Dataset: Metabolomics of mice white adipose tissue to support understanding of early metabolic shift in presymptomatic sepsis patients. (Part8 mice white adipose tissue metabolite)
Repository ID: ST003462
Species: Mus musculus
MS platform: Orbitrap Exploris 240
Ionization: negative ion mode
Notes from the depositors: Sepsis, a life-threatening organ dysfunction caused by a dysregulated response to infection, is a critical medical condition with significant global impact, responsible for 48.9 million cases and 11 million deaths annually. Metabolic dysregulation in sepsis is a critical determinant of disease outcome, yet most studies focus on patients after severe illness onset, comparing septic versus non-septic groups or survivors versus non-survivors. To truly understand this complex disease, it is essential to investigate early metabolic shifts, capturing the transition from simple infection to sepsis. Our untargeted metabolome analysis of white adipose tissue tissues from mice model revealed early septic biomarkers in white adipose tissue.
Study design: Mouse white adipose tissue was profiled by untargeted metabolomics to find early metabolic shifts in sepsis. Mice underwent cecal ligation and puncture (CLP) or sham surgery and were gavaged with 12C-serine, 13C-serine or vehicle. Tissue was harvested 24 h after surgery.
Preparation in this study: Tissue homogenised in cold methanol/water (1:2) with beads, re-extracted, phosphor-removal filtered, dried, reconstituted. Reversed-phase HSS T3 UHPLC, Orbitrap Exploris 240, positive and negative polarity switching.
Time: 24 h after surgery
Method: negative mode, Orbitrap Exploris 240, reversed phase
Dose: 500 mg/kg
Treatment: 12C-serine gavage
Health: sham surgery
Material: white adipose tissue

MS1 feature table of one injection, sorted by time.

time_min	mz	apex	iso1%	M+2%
7.27	129.056	2.7e4	-	-
7.27	307.968	2.6e4	-	-
7.28	339.956	1.3e5	-	-
7.28	241.039	8.3e4	-	-
7.28	332.020	8.2e4	-	-
7.28	209.079	8.0e4	-	-
7.28	287.023	6.3e4	-	-
7.28	299.096	6.0e4	-	-
7.28	329.927	5.4e4	-	-
7.28	328.026	5.3e4	-	-
7.30	186.114	7.1e4	-	-
7.30	173.082	5.4e4	-	-
7.30	395.892	2.9e4	-	-
7.30	205.035	2.9e4	-	-
7.31	155.071	5.2e4	-	-
7.32	255.070	6.7e4	-	-
7.32	340.019	4.0e4	-	-
7.33	338.023	1.3e5	-	-
7.33	362.031	6.2e4	-	-
7.33	247.136	3.4e4	-	-
7.35	102.934	5.7e4	-	-
7.35	145.087	5.7e4	-	-
7.36	303.145	4.4e4	-	-
7.37	299.027	8.6e4	-	-
7.37	608.736	3.6e4	-	-
7.37	617.767	2.6e4	-	-
7.38	255.062	1.2e5	-	-
7.38	371.255	4.9e4	-	-
7.40	152.002	2.7e4	-	-
7.40	161.046	2.6e4	-	-
7.41	340.836	2.8e4	-	-
7.41	241.039	2.8e4	-	-
7.41	103.977	2.6e4	-	-
7.42	210.884	3.1e4	-	-
7.43	127.942	2.7e4	-	-
7.44	384.861	8.0e4	-	-
7.44	210.077	6.8e4	-	-
7.44	102.934	5.4e4	-	-
7.46	511.819	3.4e4	-	-
7.46	415.954	3.3e4	-	-
7.46	403.198	3.2e4	-	-
7.46	313.111	3.1e4	-	-
7.46	386.860	3.0e4	-	-
7.46	330.827	2.7e4	-	-
7.47	532.790	3.3e4	-	-
7.47	657.749	3.0e4	-	-
7.48	112.988	5.6e4	-	-
7.48	152.035	3.8e4	-	-
7.52	168.103	7.2e4	-	-
7.53	462.878	1.0e5	-	-
7.54	193.985	4.1e4	-	-
7.55	188.951	1.2e5	-	-
7.55	190.949	7.5e4	-	-
7.55	185.118	6.3e4	-	-
7.55	101.981	6.1e4	-	-
7.55	371.848	3.4e4	-	-
7.56	294.066	6.5e4	-	-
7.56	604.793	3.4e4	-	-
7.57	262.858	2.6e4	-	-
7.58	102.934	6.5e4	-	-
7.59	152.035	8.1e4	-	-
7.59	345.155	5.5e4	-	-
7.59	131.944	2.6e4	-	-
7.61	171.947	3.9e4	-	-
7.61	241.914	3.7e4	-	-
7.61	612.807	3.2e4	-	-
7.62	102.933	5.8e4	-	-
7.62	496.790	3.9e4	-	-
7.63	290.890	3.3e4	-	-
7.63	204.897	2.8e4	-	-
7.63	520.911	2.8e4	-	-
7.63	598.780	2.6e4	-	-
7.65	477.778	3.6e4	-	-
7.65	758.682	2.6e4	-	-
7.68	299.198	1.2e5	-	-
7.68	431.229	9.7e4	-	-
7.68	289.895	2.6e4	-	-
7.68	290.854	2.6e4	-	-
7.69	329.085	9.1e4	-	-
7.70	386.859	3.3e4	-	-
7.70	318.872	2.9e4	-	-
7.70	494.816	2.7e4	-	-
7.72	316.948	1.1e5	-	-
7.72	199.134	9.5e4	-	-
7.72	283.101	5.5e4	-	-
7.72	598.854	4.8e4	-	-
7.72	127.942	3.0e4	-	-
7.72	302.874	2.6e4	-	-
7.72	408.843	2.6e4	-	-
7.73	377.070	1.0e5	-	-
7.73	433.104	8.7e4	-	-
7.73	249.113	5.2e4	-	-
7.73	538.826	4.1e4	-	-
7.73	209.919	4.1e4	-	-
7.73	204.897	3.1e4	-	-
7.73	602.764	2.6e4	-	-
7.73	100.953	2.6e4	-	-
7.74	316.875	8.0e4	-	-
7.74	102.934	6.9e4	-	-
7.74	440.041	5.3e4	-	-
7.74	384.935	5.1e4	-	-
7.74	489.973	3.5e4	-	-
7.74	507.876	3.1e4	-	-
7.75	281.027	1.3e5	-	-
7.75	430.013	4.2e4	-	-
7.75	104.929	3.7e4	-	-
7.75	392.894	3.6e4	-	-
7.75	464.880	3.2e4	-	-
7.75	84.991	2.9e4	-	-
7.76	416.207	1.1e5	-	-
7.76	426.968	7.4e4	-	-
7.76	327.906	3.3e4	-	-
7.77	329.234	5.0e4	-	-
7.77	327.164	4.2e4	-	-
7.77	532.790	3.7e4	-	-
7.77	136.984	3.4e4	-	-
7.77	266.896	3.3e4	-	-
7.77	184.890	2.8e4	-	-
7.77	405.849	2.6e4	-	-
7.78	241.914	4.7e4	-	-
7.78	147.947	4.4e4	-	-
7.78	131.944	4.0e4	-	-
7.78	183.856	3.9e4	-	-
7.78	83.931	3.6e4	-	-
7.78	171.947	3.4e4	-	-
7.78	498.785	3.1e4	-	-
7.78	141.936	2.8e4	-	-
7.78	114.949	2.8e4	-	-
7.79	459.980	9.5e4	-	-
7.79	219.951	7.5e4	-	-
7.79	209.923	4.9e4	-	-
7.79	190.933	4.3e4	-	-
7.79	212.921	4.1e4	-	-
7.79	88.933	3.3e4	-	-
7.79	251.938	3.3e4	-	-
7.79	203.074	3.1e4	-	-
7.79	215.862	2.6e4	-	-
7.80	193.087	9.1e4	-	-
7.80	147.939	4.1e4	-	-
7.80	403.849	3.9e4	-	-
7.80	480.811	3.1e4	-	-
7.80	475.835	2.9e4	-	-
7.81	622.707	7.0e4	-	-
7.81	756.740	5.2e4	-	-
7.81	608.736	4.1e4	-	-
7.81	557.813	3.6e4	-	-
7.81	519.778	3.4e4	-	-
7.81	186.934	3.3e4	-	-
7.82	608.810	1.3e5	-	-
7.82	363.925	1.1e5	-	-
7.82	370.003	1.0e5	-	-
7.82	427.990	9.7e4	-	-
7.82	447.980	9.2e4	-	-
7.82	400.972	8.4e4	-	-
7.82	173.118	5.5e4	-	-
7.82	488.778	3.5e4	-	-
7.82	174.865	3.3e4	-	-
7.84	619.767	5.6e4	-	-
7.84	484.915	4.0e4	-	-
7.84	355.849	3.8e4	-	-
7.84	314.848	3.6e4	-	-
7.84	320.834	3.3e4	-	-
7.84	417.851	3.3e4	-	-
7.84	414.851	3.1e4	-	-
7.84	575.975	2.6e4	-	-
7.85	754.740	6.2e4	-	-
7.85	474.781	5.0e4	-	-
7.85	263.866	4.2e4	-	-
7.85	305.910	3.9e4	-	-
7.85	687.755	3.4e4	-	-
7.85	822.727	3.2e4	-	-
7.85	299.824	2.8e4	-	-
7.85	515.823	2.8e4	-	-
7.86	229.144	1.2e5	-	-
7.86	464.803	4.7e4	-	-
7.86	221.842	3.9e4	-	-
7.86	690.694	3.8e4	-	-
7.86	398.887	3.4e4	-	-
7.87	328.904	8.7e4	-	-
7.87	601.762	7.4e4	38	-
7.87	315.229	6.3e4	-	-
7.87	112.988	3.6e4	-	-
7.87	343.893	3.4e4	-	-
7.87	347.841	3.4e4	-	-
7.87	306.908	3.0e4	-	-
7.88	462.805	1.0e5	-	-
7.88	393.894	6.0e4	-	-
7.88	793.691	3.9e4	-	-
7.89	190.933	5.3e4	-	-
7.89	517.780	4.3e4	-	-
7.89	678.797	3.6e4	-	-
7.89	126.905	3.5e4	-	-
7.89	483.792	3.4e4	-	-
7.89	179.903	2.7e4	-	-
7.90	315.182	7.1e4	-	-
7.90	411.881	6.7e4	-	-
7.90	604.792	4.5e4	-	-
7.90	481.793	2.9e4	-	-
7.91	669.749	4.1e4	-	-
7.91	744.784	3.3e4	-	-
